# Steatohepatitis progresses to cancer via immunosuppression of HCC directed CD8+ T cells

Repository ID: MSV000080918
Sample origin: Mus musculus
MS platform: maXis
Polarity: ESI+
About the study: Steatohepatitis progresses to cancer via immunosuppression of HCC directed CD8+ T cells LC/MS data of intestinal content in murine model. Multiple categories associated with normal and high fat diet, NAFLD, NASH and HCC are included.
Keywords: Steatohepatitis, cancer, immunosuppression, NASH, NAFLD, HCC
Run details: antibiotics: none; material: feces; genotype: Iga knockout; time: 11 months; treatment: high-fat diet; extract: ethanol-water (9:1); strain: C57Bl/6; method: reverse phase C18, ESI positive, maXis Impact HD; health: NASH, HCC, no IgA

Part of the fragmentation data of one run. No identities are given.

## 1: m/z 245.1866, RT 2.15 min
84.0787 (3); 85.0263 (3); 86.0945 (100); 87.0970 (3); 132.0998 (5); 173.1290 (3); 175.1212 (2); 187.0958 (2); 199.1791 (3); 245.1865 (90).

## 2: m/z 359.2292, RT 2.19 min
86.0939 (76); 116.0693 (58); 132.1004 (66); 182.1291 (45); 183.1130 (65); 200.1394 (47); 229.1548 (45); 243.1356 (37); 341.2197 (79); 359.2297 (100).

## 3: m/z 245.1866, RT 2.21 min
85.0256 (8); 86.0943 (56); 114.0888 (6); 118.0845 (4); 129.1014 (4); 132.1007 (13); 187.0956 (5); 227.1146 (5); 228.1593 (7); 245.1865 (100).

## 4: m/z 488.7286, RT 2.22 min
86.0947 (18); 120.0795 (62); 187.1094 (11); 215.1363 (10); 229.1556 (16); 255.1490 (12); 424.7032 (16); 425.2018 (10); 486.2649 (16); 488.7297 (100).

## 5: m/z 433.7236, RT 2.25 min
86.0944 (41); 132.1006 (30); 143.1159 (10); 189.1242 (25); 365.1938 (13); 368.1750 (11); 424.7171 (34); 425.2158 (24); 431.2461 (22); 433.7232 (100).

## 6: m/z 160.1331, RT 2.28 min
86.0948 (100); 87.0973 (6); 120.0770 (1); 126.0906 (1); 142.0627 (2); 142.1126 (1); 160.1342 (94).

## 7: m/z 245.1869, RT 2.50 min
86.0949 (100); 87.0996 (5); 114.0538 (7); 124.0850 (5); 132.0998 (11); 174.0904 (5); 199.1814 (9); 227.1316 (5); 228.1258 (17); 245.1875 (95).

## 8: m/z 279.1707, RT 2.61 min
86.0946 (100); 87.0976 (7); 104.0523 (6); 120.0800 (32); 165.0565 (7); 166.0852 (12); 232.0953 (12); 233.1634 (6); 262.1308 (6); 279.1711 (72).

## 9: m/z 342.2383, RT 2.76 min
86.0940 (38); 110.0719 (9); 116.0727 (9); 120.0792 (49); 183.1511 (10); 227.1733 (10); 229.1558 (100); 230.1611 (18); 340.2249 (13); 342.2400 (80).

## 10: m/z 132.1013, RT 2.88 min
86.0946 (100); 87.0959 (3); 88.0357 (2); 90.0525 (12); 113.9636 (2); 114.0545 (3); 132.0998 (95).

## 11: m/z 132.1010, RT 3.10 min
86.0937 (77); 90.0530 (3); 104.9980 (2); 113.9631 (8); 114.0646 (3); 116.0345 (2); 118.0152 (4); 132.1011 (100).

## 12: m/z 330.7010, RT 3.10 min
86.0949 (100); 120.0809 (69); 128.1049 (54); 175.1184 (63); 215.1357 (33); 230.1373 (52); 255.1418 (69); 271.1812 (36); 312.6928 (71); 330.6981 (42).

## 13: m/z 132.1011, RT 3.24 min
86.0684 (7); 86.0946 (62); 87.0996 (3); 90.0515 (12); 113.9636 (3); 132.1017 (100).

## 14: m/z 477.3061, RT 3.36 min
86.0942 (81); 120.0791 (38); 129.1015 (15); 155.0802 (16); 199.1798 (49); 227.1752 (99); 284.1240 (43); 340.2607 (39); 397.2112 (16); 477.3066 (100).

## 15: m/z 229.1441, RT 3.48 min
147.1271 (15); 148.1202 (13); 157.1087 (16); 193.1234 (13); 203.8012 (15); 211.1401 (16); 213.0877 (15); 217.0159 (14); 219.1024 (14); 229.1447 (100).

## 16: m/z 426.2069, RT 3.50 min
86.0944 (23); 120.0801 (14); 180.1018 (100); 181.1036 (7); 207.1093 (8); 305.1857 (44); 306.1881 (9); 371.2608 (11); 424.1852 (17); 426.2112 (8).

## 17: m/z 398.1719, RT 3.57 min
86.0940 (6); 130.0645 (6); 213.1237 (29); 227.1183 (100); 228.1224 (13); 255.1132 (55); 256.1155 (5); 283.1087 (38); 284.1117 (5); 398.1710 (91).

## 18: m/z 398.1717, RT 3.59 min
130.0646 (6); 158.0597 (5); 209.1087 (7); 213.1242 (18); 227.1181 (75); 228.1236 (9); 255.1137 (50); 256.1147 (6); 283.1084 (37); 398.1720 (100).

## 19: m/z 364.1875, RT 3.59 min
110.0578 (9); 116.0680 (11); 193.1342 (11); 239.1388 (18); 292.2061 (11); 293.2149 (10); 309.2057 (9); 320.1959 (19); 336.1929 (80); 364.1887 (100).

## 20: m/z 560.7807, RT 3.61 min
86.0953 (100); 129.1010 (83); 132.1010 (74); 159.0939 (65); 201.1225 (87); 215.1386 (83); 223.1090 (89); 251.1072 (66); 493.2198 (82); 557.8129 (81).

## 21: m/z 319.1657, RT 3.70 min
120.0814 (18); 148.0756 (33); 166.0868 (92); 167.0872 (13); 194.0801 (62); 216.1206 (20); 273.1544 (19); 301.1544 (57); 317.2123 (21); 319.1667 (100).

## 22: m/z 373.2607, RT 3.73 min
86.0946 (25); 144.0812 (44); 161.1082 (12); 213.1609 (21); 215.1217 (16); 243.1172 (20); 274.1907 (35); 371.2051 (33); 371.2471 (12); 373.2612 (100).

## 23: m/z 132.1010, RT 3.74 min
86.0948 (88); 90.9461 (4); 113.9600 (7); 115.0723 (4); 132.1009 (100).

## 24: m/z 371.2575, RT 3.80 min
86.0970 (27); 144.0780 (24); 167.0971 (22); 215.1395 (100); 243.1235 (22); 352.1662 (23); 353.2485 (85); 369.1813 (33); 369.2270 (50); 371.2587 (67).

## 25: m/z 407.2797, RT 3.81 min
86.0946 (29); 147.1181 (27); 335.2372 (20); 341.2539 (20); 353.2497 (97); 354.2524 (32); 371.2609 (100); 372.2649 (40); 405.2222 (34); 405.2583 (35).

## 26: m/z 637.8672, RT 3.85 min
86.0941 (25); 120.0813 (20); 136.0750 (20); 159.0930 (34); 199.1782 (21); 227.1750 (42); 321.1775 (31); 634.3317 (22); 636.3439 (23); 637.8661 (100).

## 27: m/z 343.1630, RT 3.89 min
131.0487 (11); 133.1026 (13); 160.1307 (16); 199.1834 (12); 202.1227 (24); 230.1186 (53); 270.1331 (10); 309.0848 (22); 309.2042 (12); 343.1654 (100).

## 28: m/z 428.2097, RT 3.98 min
109.0995 (13); 132.1038 (13); 146.0254 (100); 159.0898 (13); 165.0846 (14); 313.1503 (15); 388.2852 (14); 419.2328 (16); 426.2584 (17); 428.2122 (53).

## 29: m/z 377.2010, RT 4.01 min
93.0669 (28); 99.0785 (19); 132.0985 (21); 163.1110 (28); 179.1463 (25); 209.1190 (24); 227.1211 (32); 277.2169 (100); 278.2233 (23); 295.2249 (50).

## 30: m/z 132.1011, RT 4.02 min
86.0946 (100); 118.0084 (6); 132.0990 (66).

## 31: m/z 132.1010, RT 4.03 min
86.0944 (71); 110.0111 (4); 113.9631 (5); 114.0367 (4); 132.1013 (100).

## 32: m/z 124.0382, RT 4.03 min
84.9568 (6); 106.0524 (3); 114.9627 (4); 115.9613 (5); 121.0368 (5); 124.0385 (100).

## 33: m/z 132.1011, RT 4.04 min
86.0939 (100); 89.0201 (6); 103.0534 (5); 116.0711 (9); 132.1011 (86).

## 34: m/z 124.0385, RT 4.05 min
78.0307 (5); 83.0587 (4); 124.0394 (100).

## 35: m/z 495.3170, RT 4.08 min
86.0940 (11); 116.0687 (5); 156.1361 (5); 184.0733 (14); 190.0899 (4); 213.1238 (100); 214.1366 (5); 283.2018 (5); 312.1934 (12); 480.2852 (5).

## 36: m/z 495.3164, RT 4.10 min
86.0921 (3); 116.0676 (3); 126.0248 (5); 170.0591 (3); 184.0723 (13); 213.1237 (100); 214.1274 (7); 283.2018 (3); 312.1941 (9); 480.2843 (3).

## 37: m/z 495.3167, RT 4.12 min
86.0946 (12); 120.0817 (5); 184.0746 (9); 213.1247 (100); 214.1283 (8); 312.1964 (4); 317.2101 (6); 492.2644 (7); 493.2435 (7); 493.3135 (5).

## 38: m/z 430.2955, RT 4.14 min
86.0934 (17); 129.1026 (7); 159.0838 (5); 185.1375 (4); 333.2063 (8); 412.2220 (5); 427.7428 (5); 428.2475 (5); 428.3002 (7); 430.2969 (100).

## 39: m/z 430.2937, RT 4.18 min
86.0951 (9); 163.1122 (4); 213.1226 (5); 215.1401 (4); 216.1400 (4); 273.1915 (6); 351.2179 (6); 358.2267 (5); 412.2222 (5); 430.2953 (100).

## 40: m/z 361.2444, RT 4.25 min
86.0949 (32); 143.0757 (18); 147.0834 (25); 195.1363 (25); 211.1533 (18); 316.1975 (18); 326.1507 (19); 341.1766 (22); 359.2300 (19); 361.2402 (100).

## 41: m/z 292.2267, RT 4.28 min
120.0792 (5); 131.0865 (3); 191.1095 (3); 245.1339 (3); 246.2281 (4); 268.1964 (3); 274.2195 (23); 275.1999 (4); 275.2249 (4); 292.2278 (100).

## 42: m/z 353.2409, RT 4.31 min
111.0418 (16); 129.0552 (18); 155.0834 (14); 157.1032 (19); 197.1343 (17); 211.1437 (14); 333.2102 (13); 335.2311 (17); 351.2163 (40); 353.2455 (100).

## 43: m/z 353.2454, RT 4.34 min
172.1158 (14); 199.1475 (19); 219.1341 (16); 230.1193 (15); 317.2040 (37); 333.2097 (15); 335.2375 (27); 337.1098 (16); 351.2230 (54); 353.2503 (100).

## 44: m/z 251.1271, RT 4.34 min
120.0822 (11); 137.0574 (11); 151.1106 (11); 176.0748 (11); 214.1109 (11); 221.1043 (13); 229.0970 (11); 235.1367 (11); 241.1308 (13); 251.1259 (100).

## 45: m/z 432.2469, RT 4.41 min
86.0930 (3); 235.1282 (3); 289.1955 (5); 335.1973 (14); 336.1905 (3); 353.2271 (3); 414.2345 (4); 430.2497 (3); 430.3066 (4); 432.2478 (100).

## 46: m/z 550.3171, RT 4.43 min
86.0944 (15); 217.0807 (7); 545.3295 (8); 547.2686 (8); 547.3309 (13); 547.3488 (15); 548.2855 (7); 548.3325 (8); 548.3594 (10); 550.3185 (100).

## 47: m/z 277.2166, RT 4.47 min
105.0688 (28); 147.1169 (24); 149.1316 (21); 162.1329 (33); 187.1102 (18); 191.0256 (24); 221.1511 (19); 233.1493 (30); 267.0948 (18); 277.2176 (100).

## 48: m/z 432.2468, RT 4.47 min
84.0779 (8); 86.0945 (9); 131.0834 (12); 159.1023 (9); 211.1452 (8); 289.1930 (18); 315.1586 (8); 335.2243 (13); 353.2347 (13); 432.2501 (100).

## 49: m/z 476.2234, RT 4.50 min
86.0980 (18); 116.0691 (28); 117.0349 (87); 186.0942 (25); 214.0901 (100); 351.2350 (15); 361.1585 (60); 362.1653 (22); 474.3150 (23); 476.2208 (26).

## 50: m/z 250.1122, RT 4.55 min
134.0472 (7); 165.0260 (7); 182.0503 (90); 183.0489 (12); 184.0426 (8); 194.0499 (13); 203.1432 (11); 204.1175 (5); 240.1153 (5); 250.1128 (100).

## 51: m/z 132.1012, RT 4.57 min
86.0947 (100); 88.0143 (14); 90.0537 (5); 113.9578 (3); 114.0525 (8); 132.1028 (91).

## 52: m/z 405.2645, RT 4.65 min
161.0924 (21); 291.2016 (20); 351.2337 (42); 353.2502 (28); 369.2446 (100); 371.2563 (52); 387.2480 (51); 389.2623 (22); 403.2393 (19); 405.2665 (56).

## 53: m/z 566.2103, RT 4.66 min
355.2607 (11); 409.2103 (12); 427.2134 (36); 428.2147 (13); 445.2242 (35); 446.2301 (11); 463.2355 (14); 525.1797 (20); 543.1921 (100); 544.1965 (27).

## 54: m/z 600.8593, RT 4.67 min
147.1136 (23); 171.1138 (17); 187.0736 (44); 244.0975 (17); 270.1810 (20); 329.1829 (24); 357.1771 (18); 541.2958 (21); 547.3320 (18); 600.8547 (100).

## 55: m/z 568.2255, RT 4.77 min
393.2101 (17); 411.2203 (42); 412.2283 (8); 429.2320 (19); 447.2429 (17); 527.1986 (64); 528.1998 (12); 545.2092 (100); 546.2141 (18); 547.2158 (9).

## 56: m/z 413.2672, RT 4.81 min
95.0868 (5); 115.0448 (5); 128.1467 (6); 142.1220 (6); 161.0961 (5); 228.1116 (5); 235.1740 (5); 272.1974 (5); 350.1151 (5); 413.2670 (100).

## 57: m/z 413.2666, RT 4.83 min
107.0813 (7); 115.0520 (7); 131.0849 (7); 215.1432 (9); 313.2253 (7); 377.2324 (7); 411.2327 (8); 411.2531 (7); 411.2981 (8); 413.2651 (100).

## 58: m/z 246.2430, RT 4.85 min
88.0749 (11); 116.0948 (7); 123.1113 (6); 143.0869 (5); 162.0951 (4); 201.1457 (5); 213.0845 (5); 229.1232 (10); 234.1182 (5); 246.2434 (100).

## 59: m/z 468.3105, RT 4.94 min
86.0932 (6); 116.0711 (6); 211.1555 (5); 355.2556 (6); 452.3091 (6); 465.2475 (6); 465.2926 (5); 466.2247 (5); 466.3055 (12); 468.3093 (100).

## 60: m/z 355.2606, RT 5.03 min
119.0863 (17); 135.1129 (17); 213.1664 (22); 221.1530 (21); 235.1668 (17); 252.0369 (19); 339.2253 (19); 353.1646 (17); 353.2328 (100); 353.2791 (21).

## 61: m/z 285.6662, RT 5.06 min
206.1129 (46); 215.1193 (26); 224.1238 (79); 233.1319 (47); 242.1342 (100); 251.1404 (53); 260.1442 (30); 263.1479 (21); 272.1587 (72); 273.1579 (20).

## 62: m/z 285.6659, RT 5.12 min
206.1166 (38); 215.1240 (27); 224.1253 (100); 233.1316 (52); 242.1362 (53); 251.1398 (47); 254.1476 (18); 260.1458 (49); 272.1563 (36); 274.1584 (19).

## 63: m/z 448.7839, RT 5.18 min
355.2662 (82); 373.2754 (42); 391.2745 (37); 401.2532 (77); 428.2718 (48); 429.2297 (100); 437.2656 (48); 437.7763 (44); 447.2376 (70); 447.2717 (40).

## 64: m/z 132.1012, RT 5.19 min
86.0951 (45); 91.0510 (3); 120.0178 (3); 132.1020 (100).

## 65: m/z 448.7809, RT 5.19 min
355.2642 (61); 373.2771 (46); 410.2563 (36); 419.2673 (37); 419.7679 (28); 428.2748 (42); 429.2329 (29); 437.2777 (76); 437.7766 (34); 447.2448 (100).

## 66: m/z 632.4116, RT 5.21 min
355.2612 (100); 356.2621 (30); 373.2732 (65); 374.2798 (27); 429.2326 (24); 445.2343 (25); 447.2445 (39); 465.2538 (49); 481.2478 (30); 632.4152 (84).

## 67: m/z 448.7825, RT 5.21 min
353.2517 (50); 355.2660 (71); 373.2760 (30); 391.2858 (28); 411.2215 (30); 427.7641 (29); 428.2719 (33); 429.2279 (54); 437.7681 (29); 447.2424 (100).

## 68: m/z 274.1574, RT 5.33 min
137.0984 (29); 163.1138 (29); 181.1221 (38); 209.1125 (35); 215.1198 (46); 224.1245 (71); 227.1270 (88); 228.1308 (29); 255.1627 (100); 272.1584 (36).

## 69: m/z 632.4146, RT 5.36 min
195.1383 (9); 355.2689 (23); 356.2666 (10); 411.2203 (11); 429.2336 (11); 447.2421 (37); 465.2533 (12); 605.3980 (23); 614.9047 (8); 632.4117 (100).

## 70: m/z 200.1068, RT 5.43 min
107.0712 (5); 108.0467 (11); 109.0521 (4); 125.0954 (4); 136.0793 (6); 158.9706 (6); 166.0719 (4); 168.9639 (6); 183.0835 (4); 200.1081 (100).

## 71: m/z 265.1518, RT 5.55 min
200.1159 (38); 206.1181 (26); 215.1193 (35); 223.1176 (78); 224.1282 (100); 232.1224 (60); 233.1301 (68); 241.1271 (39); 242.1373 (71); 254.1460 (69).

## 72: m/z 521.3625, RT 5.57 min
132.1010 (37); 147.0733 (27); 321.2588 (23); 485.3416 (53); 486.3409 (29); 503.3488 (74); 504.3676 (23); 505.3439 (22); 519.3447 (26); 521.3595 (100).

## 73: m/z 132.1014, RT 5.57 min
86.0939 (89); 87.0982 (16); 113.9587 (7); 132.1006 (100).

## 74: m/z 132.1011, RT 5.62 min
86.0948 (75); 87.0977 (12); 112.0272 (4); 113.9624 (3); 132.1014 (100).

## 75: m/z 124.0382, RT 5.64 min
84.9568 (7); 106.0279 (7); 124.0392 (100).

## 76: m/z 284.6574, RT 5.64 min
98.0493 (38); 206.1254 (37); 223.1189 (74); 232.1205 (67); 241.1225 (54); 250.1353 (61); 253.1123 (34); 253.1383 (100); 262.1449 (53); 273.1455 (34).

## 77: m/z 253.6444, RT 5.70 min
109.1023 (23); 120.0601 (24); 133.0840 (31); 165.0824 (23); 197.1177 (23); 215.1237 (100); 224.1232 (74); 233.1283 (30); 239.1585 (30); 245.1322 (37).

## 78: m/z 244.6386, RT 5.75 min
147.1172 (10); 169.0298 (7); 170.0746 (8); 183.0893 (9); 185.1314 (11); 215.1212 (22); 224.1006 (7); 224.1275 (53); 233.1299 (87); 242.1370 (100).

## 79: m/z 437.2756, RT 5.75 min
84.0780 (16); 175.1229 (18); 247.1683 (17); 335.1888 (24); 353.1989 (18); 355.2636 (100); 383.2190 (15); 409.1907 (19); 419.2663 (15); 435.2337 (22).

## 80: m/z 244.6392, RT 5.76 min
183.0940 (7); 196.1022 (8); 206.1125 (12); 215.1175 (9); 224.1234 (62); 225.0977 (6); 233.1307 (100); 234.1364 (11); 242.0969 (9); 242.1367 (68).

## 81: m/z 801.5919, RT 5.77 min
161.1317 (5); 355.2632 (100); 356.2677 (19); 373.2749 (58); 374.2721 (15); 391.2824 (17); 392.2846 (6); 395.2411 (6); 465.2503 (6); 799.5665 (7).

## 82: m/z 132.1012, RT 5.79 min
86.0939 (51); 87.0951 (11); 113.9536 (2); 121.9659 (2); 132.1016 (100).

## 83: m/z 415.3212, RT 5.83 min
81.0684 (10); 121.1001 (7); 131.0858 (9); 133.0996 (7); 135.1144 (8); 199.1484 (9); 397.3116 (100); 398.3139 (19); 413.3008 (17); 415.3233 (83).

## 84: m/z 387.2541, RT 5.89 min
173.0955 (5); 183.1170 (7); 195.1179 (4); 210.1410 (6); 311.2015 (13); 312.2026 (3); 351.2314 (5); 369.2433 (49); 370.2475 (9); 387.2539 (100).

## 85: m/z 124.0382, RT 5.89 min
79.0507 (5); 80.0480 (3); 113.9611 (5); 124.0376 (100).

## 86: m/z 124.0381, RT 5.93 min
123.0544 (8); 124.0386 (100); 124.0729 (9); 124.0877 (21).

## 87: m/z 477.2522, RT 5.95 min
395.2220 (12); 396.2344 (10); 413.2371 (18); 414.2418 (10); 431.2481 (33); 432.2505 (10); 449.2574 (100); 450.2614 (35); 451.2594 (11); 477.2502 (25).

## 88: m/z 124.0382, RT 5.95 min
99.9501 (4); 124.0374 (100).

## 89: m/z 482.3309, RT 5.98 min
75.0236 (21); 213.1658 (15); 337.2524 (22); 428.2991 (100); 429.3002 (33); 446.3094 (79); 447.3113 (16); 464.3206 (36); 465.3248 (16); 482.3314 (77).

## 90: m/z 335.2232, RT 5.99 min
167.0843 (20); 187.1096 (20); 215.1087 (21); 281.2604 (20); 293.2202 (23); 317.2121 (100); 318.2158 (23); 333.1766 (30); 333.2089 (38); 335.2246 (90).

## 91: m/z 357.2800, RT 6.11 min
130.0591 (34); 131.0827 (38); 163.1485 (36); 169.1594 (36); 175.1480 (44); 221.1520 (37); 225.0501 (36); 263.2356 (39); 310.2753 (50); 355.2589 (100).

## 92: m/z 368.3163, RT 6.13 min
81.0689 (9); 128.1421 (14); 151.1149 (7); 154.1555 (11); 223.1021 (9); 226.1823 (17); 317.2051 (7); 335.2702 (8); 366.2283 (14); 368.3188 (100).

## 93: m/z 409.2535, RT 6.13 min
121.0995 (11); 171.1147 (8); 235.1684 (8); 271.2289 (19); 373.2739 (10); 390.2282 (8); 391.2169 (8); 407.2386 (9); 407.3120 (15); 409.2567 (100).

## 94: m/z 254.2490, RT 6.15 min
114.0125 (11); 133.1047 (13); 154.9391 (12); 182.0930 (14); 218.1593 (17); 233.1348 (21); 235.1389 (10); 236.1426 (11); 236.2394 (16); 254.2497 (100).

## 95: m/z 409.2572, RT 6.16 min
119.0841 (6); 139.0772 (6); 149.1325 (6); 271.2276 (6); 279.2372 (6); 355.2615 (6); 390.2630 (6); 407.2396 (9); 407.2895 (6); 409.2599 (100).

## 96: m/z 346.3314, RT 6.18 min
97.0587 (9); 109.1007 (12); 156.0812 (9); 228.2073 (8); 310.3115 (17); 311.2082 (9); 311.3126 (14); 328.3207 (19); 329.3347 (9); 346.3322 (100).

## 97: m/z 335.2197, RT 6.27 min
137.0474 (11); 201.0811 (8); 250.1670 (7); 299.2745 (7); 315.1281 (7); 315.1919 (7); 333.1958 (8); 333.2231 (12); 333.7072 (7); 335.2209 (100).

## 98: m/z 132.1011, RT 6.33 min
85.9493 (4); 86.0948 (100); 113.9638 (3); 132.1015 (100).

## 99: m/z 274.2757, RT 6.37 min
169.0683 (15); 215.1193 (12); 224.1283 (27); 226.2602 (19); 233.1338 (27); 242.1391 (15); 245.1422 (29); 256.2654 (40); 257.1754 (15); 274.2751 (100).

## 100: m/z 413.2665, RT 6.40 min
109.0970 (3); 119.0874 (5); 170.1067 (4); 211.1214 (3); 213.1189 (4); 397.3135 (4); 410.7615 (5); 411.2560 (11); 411.3366 (3); 413.2674 (100).

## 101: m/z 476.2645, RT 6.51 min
119.0833 (78); 135.0791 (47); 206.1083 (27); 281.1413 (32); 361.2538 (17); 415.2144 (100); 416.2193 (29); 462.3423 (20); 474.2888 (18); 476.2622 (44).

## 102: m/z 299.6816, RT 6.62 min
135.0819 (26); 164.0778 (24); 196.1098 (28); 199.1494 (26); 238.1367 (37); 247.1478 (78); 256.1498 (100); 265.1556 (64); 268.1565 (32); 280.2644 (68).

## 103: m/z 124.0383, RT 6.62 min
116.9711 (4); 124.0394 (100).

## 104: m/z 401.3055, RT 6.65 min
133.1007 (15); 145.1007 (10); 159.1157 (17); 161.1316 (30); 337.2528 (43); 338.2542 (15); 355.2643 (17); 383.2930 (97); 384.2960 (25); 401.3058 (100).

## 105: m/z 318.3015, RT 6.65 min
160.0728 (9); 205.1244 (8); 247.1492 (12); 250.1656 (7); 256.1544 (20); 277.1668 (10); 283.2761 (10); 300.2863 (21); 301.2900 (7); 318.3011 (100).

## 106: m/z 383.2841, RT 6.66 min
84.0800 (89); 130.0876 (61); 131.0865 (58); 135.1172 (79); 180.1000 (68); 205.1220 (55); 293.2133 (100); 323.1164 (55); 365.2631 (63); 381.2376 (98).

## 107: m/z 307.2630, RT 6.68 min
81.0669 (27); 95.0827 (36); 109.0987 (29); 123.1154 (32); 135.1146 (21); 165.1333 (19); 243.2134 (21); 261.2204 (38); 305.2514 (20); 307.2665 (100).

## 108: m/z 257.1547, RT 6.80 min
107.0840 (19); 144.0627 (13); 177.0860 (18); 207.1197 (11); 216.1284 (19); 225.1350 (100); 234.1395 (86); 237.1446 (27); 246.1501 (45); 255.1533 (12).

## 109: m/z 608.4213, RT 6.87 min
357.2799 (100); 358.2803 (17); 395.2256 (16); 413.2379 (31); 414.2418 (11); 431.2462 (29); 447.2433 (11); 449.2588 (42); 467.2636 (16); 608.4219 (88).

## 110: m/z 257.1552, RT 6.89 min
107.0841 (18); 177.0883 (17); 216.1288 (31); 224.1237 (15); 225.1335 (85); 233.1324 (28); 234.1401 (100); 237.1429 (26); 243.1455 (24); 246.1477 (52).

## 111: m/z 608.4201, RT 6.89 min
307.2639 (10); 357.2787 (76); 358.2785 (17); 431.2461 (35); 447.2414 (13); 449.2579 (41); 468.2795 (9); 599.4184 (16); 605.3334 (10); 608.4175 (100).

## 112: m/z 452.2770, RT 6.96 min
95.0842 (4); 104.1067 (8); 149.1284 (5); 184.0728 (11); 280.2655 (6); 311.2602 (87); 312.2610 (19); 434.2666 (16); 435.2731 (5); 452.2784 (100).

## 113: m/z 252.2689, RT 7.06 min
159.1231 (12); 161.1304 (12); 174.9818 (10); 183.1464 (11); 199.0985 (11); 206.1517 (12); 225.1106 (10); 235.2251 (11); 241.0731 (10); 252.2697 (100).

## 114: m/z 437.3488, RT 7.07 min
158.0886 (8); 175.1178 (7); 268.2609 (11); 299.2590 (97); 300.2632 (11); 378.3048 (7); 379.2249 (6); 420.3270 (7); 422.2657 (21); 437.3494 (100).

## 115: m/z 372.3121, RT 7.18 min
85.0268 (45); 95.0841 (2); 144.0995 (4); 149.0538 (2); 160.0759 (2); 211.2125 (2); 313.2396 (7); 354.2885 (2); 370.2456 (3); 372.3116 (100).

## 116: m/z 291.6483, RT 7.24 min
118.9208 (13); 136.9314 (13); 154.9406 (16); 162.9510 (17); 166.0595 (11); 181.0234 (23); 184.0722 (37); 198.9642 (13); 216.9829 (14); 240.0985 (100).

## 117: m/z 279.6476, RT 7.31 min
86.0945 (54); 112.9897 (32); 118.9198 (60); 136.9346 (55); 162.9424 (22); 180.9584 (38); 184.0751 (100); 192.9592 (25); 198.9676 (34); 228.9799 (49).

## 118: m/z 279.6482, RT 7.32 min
104.1058 (57); 112.9895 (29); 118.9178 (38); 136.9280 (50); 184.0746 (100); 210.9710 (13); 228.9761 (26); 240.0988 (46); 244.9532 (14); 271.1410 (16).
